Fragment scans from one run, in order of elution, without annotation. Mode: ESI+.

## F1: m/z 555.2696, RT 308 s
MAJOR (> 25 %)	555.2693
MODERATE (5–25 %)	239.2407, 313.2691, 331.2862, 425.2029
MINOR (≤ 5 %)	109.0304, 536.2805

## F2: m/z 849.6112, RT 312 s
MAJOR (> 25 %)	309.1744, 327.1841, 579.3931, 580.3959
MODERATE (5–25 %)	310.1766, 328.1851, 345.1938, 346.1983, 581.3996

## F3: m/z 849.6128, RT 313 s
MAJOR (> 25 %)	309.1752, 327.1838, 579.3937, 580.3965
MODERATE (5–25 %)	310.1754, 328.1883, 345.1933, 581.3976
MINOR (≤ 5 %)	171.0342, 341.2469

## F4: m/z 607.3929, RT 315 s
MAJOR (> 25 %)	293.2088, 337.1042, 338.2666
MODERATE (5–25 %)	294.2121, 315.1894, 333.1967, 335.1640, 336.2504, 338.1092, 339.1894, 339.2700, 340.2712
MINOR (≤ 5 %)	341.2151

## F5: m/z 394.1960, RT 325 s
MAJOR (> 25 %)	394.1966
MODERATE (5–25 %)	117.0700, 140.0530, 152.0518, 169.1078
MINOR (≤ 5 %)	103.0534, 111.0228, 121.0897, 129.0689, 130.0786, 131.0846, 134.0948, 144.0918, 145.0991, 148.1117, 157.0976, 166.0692, 183.1153

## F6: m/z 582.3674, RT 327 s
MAJOR (> 25 %)	582.3669
MODERATE (5–25 %)	171.0611, 186.0901, 315.1905

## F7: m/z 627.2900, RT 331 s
MAJOR (> 25 %)	627.2860
MODERATE (5–25 %)	193.0468, 293.2142, 315.1919, 451.2417, 466.2469, 481.2693, 483.2732, 495.2714, 522.2620, 523.2667, 524.2789, 551.2723, 553.2692, 566.2585, 595.2643, 625.3900
MINOR (≤ 5 %)	479.2049

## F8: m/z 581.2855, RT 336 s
MAJOR (> 25 %)	551.2711, 581.2852
MODERATE (5–25 %)	137.0977, 212.0981, 552.2745, 553.2596
MINOR (≤ 5 %)	579.2678

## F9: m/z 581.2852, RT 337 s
MAJOR (> 25 %)	581.2855
MODERATE (5–25 %)	551.2731
MINOR (≤ 5 %)	142.0947, 145.1039, 273.1394, 309.1784, 367.1742, 549.2491, 552.2785, 553.2739, 554.2833, 579.2716

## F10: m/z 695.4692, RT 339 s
MAJOR (> 25 %)	695.4677
MODERATE (5–25 %)	155.1048, 423.2734, 424.2729, 479.3445, 483.2918, 484.2991, 539.3600, 635.4483
MINOR (≤ 5 %)	383.2964, 417.3278, 480.3350, 563.4023, 587.3819, 615.4592, 623.4103, 636.4471, 692.3734

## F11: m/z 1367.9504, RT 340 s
MAJOR (> 25 %)	695.4691, 696.4721
MODERATE (5–25 %)	697.4728

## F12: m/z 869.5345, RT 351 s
MAJOR (> 25 %)	869.5347
MODERATE (5–25 %)	168.0795, 515.3114, 851.5241
MINOR (≤ 5 %)	442.2666, 535.3427, 539.2854, 756.4858, 797.4872, 852.5245, 867.5406

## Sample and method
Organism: Cyanobacteria
Instrument: maXis
Study: Cyanobacteria Plate 32 33 34
MassIVE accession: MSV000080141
